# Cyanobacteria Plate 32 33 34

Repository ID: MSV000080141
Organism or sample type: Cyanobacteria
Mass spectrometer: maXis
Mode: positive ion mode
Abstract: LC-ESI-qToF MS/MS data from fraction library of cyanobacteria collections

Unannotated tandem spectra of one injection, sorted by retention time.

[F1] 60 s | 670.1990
116.0533 185
128.1431 136
172.1162 288
236.9958 65
251.0116 44
263.0300 43
281.0411 77
466.1107 999
467.1136 228
468.1066 528
469.1086 101
470.1017 92
670.1970 107

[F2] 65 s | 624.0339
393.9702 41
475.9938 46
477.9904 66
540.0037 120
558.0151 45
622.0284 999

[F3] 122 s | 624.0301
331.9528 52
393.9709 68
413.9745 52
415.9724 45
455.9845 69
477.9896 54
540.0047 116
558.0163 70
622.0288 999

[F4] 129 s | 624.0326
351.9603 42
393.9701 83
413.9776 46
415.9694 44
455.9856 44
475.9932 57
477.9883 79
540.0049 165
558.0162 57
622.0289 999

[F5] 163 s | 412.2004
197.1170 114
219.0992 999
237.1091 167

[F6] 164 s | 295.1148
101.0039 64
148.0393 47
208.0567 116
219.0996 999
220.1022 87
226.0677 47
236.0542 70
237.1097 146
240.0810 46
257.2434 40
273.1109 43
279.1501 52
293.1359 46
295.1143 142

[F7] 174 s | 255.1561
113.0612 60
133.0991 111
143.0829 54
172.0945 111
173.0902 66
197.1187 107
211.1511 82
215.0694 61
227.1151 85
229.1418 101
238.0898 81
242.1098 70
247.0944 66
255.1568 999

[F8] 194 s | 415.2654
129.0685 68
131.0869 85
149.0959 54
169.0901 40
193.0996 73
370.1880 48
373.2170 108
375.2182 41
391.2203 62
398.2445 61
413.1885 72
413.2259 45
415.2634 999

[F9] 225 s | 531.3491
167.0712 65
209.1167 55
211.1469 58
253.1210 63
489.2983 101
529.2693 82
531.3485 999

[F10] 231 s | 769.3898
149.0947 69
187.1110 88
289.1883 43
355.1888 197
356.1920 73
437.1926 999
438.1952 435
439.2032 175
767.3695 55

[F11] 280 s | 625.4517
157.1212 58
244.9285 54
331.9461 91
333.9385 46
351.9581 58
411.9766 53
413.9761 96
455.9823 52
476.0022 44
477.9926 104
540.0022 98
558.0003 57
622.0271 999
623.0331 310

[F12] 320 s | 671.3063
119.0835 64
269.1067 82
493.2246 78
505.2221 67
521.2542 98
593.2731 501
594.2761 227
595.2747 61
621.2671 233
623.3063 61
653.2939 161
654.3038 66
669.4020 92
671.3022 999
